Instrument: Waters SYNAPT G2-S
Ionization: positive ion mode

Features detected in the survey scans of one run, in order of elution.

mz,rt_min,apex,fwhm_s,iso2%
843.6880,20.40,6.2e2,36,-
213.8473,20.40,5.9e2,172,-
687.4465,20.40,5.5e2,37,-
761.3991,20.40,5.1e2,20,-
343.0162,20.40,5.1e2,66,-
649.4265,20.40,4.7e2,32,-
292.1900,20.40,3.8e2,71,-
395.1659,20.46,7.3e2,135,-
505.1065,20.46,4.6e2,45,-
685.4442,20.46,4.4e2,29,-
104.1071,20.54,1.8e3,86,-
489.3122,20.54,7.5e2,69,-
366.1600,20.54,7.3e2,62,-
787.5888,20.54,6.8e2,49,-
246.7836,20.54,6.8e2,140,-
829.6750,20.54,5.0e2,42,-
758.5641,20.54,3.4e2,29,-
497.2387,20.60,1.0e3,36,-
479.2736,20.60,5.2e2,115,-
703.4177,20.60,5.2e2,24,-
790.6018,20.60,4.2e2,53,-
709.4136,20.60,3.7e2,37,-
179.1522,20.60,3.2e2,32,-
533.3417,20.66,8.8e2,103,-
717.3662,20.66,6.8e2,110,-
376.3556,20.74,8.8e2,312,-
409.2872,20.74,6.5e2,41,-
814.6289,20.74,5.9e2,66,-
402.4078,20.74,5.3e2,103,-
611.3556,20.74,4.8e2,74,-
154.1223,20.74,3.5e2,25,-
468.5798,20.80,6.2e2,238,-
655.3778,20.80,4.9e2,41,-
297.2975,20.80,4.5e2,29,-
325.2118,20.80,4.5e2,22,-
139.9149,20.88,1.4e3,152,-
266.1957,20.88,8.3e2,61,-
750.5641,20.88,7.3e2,110,-
119.0886,20.88,4.6e2,81,-
835.5823,20.88,4.2e2,29,-
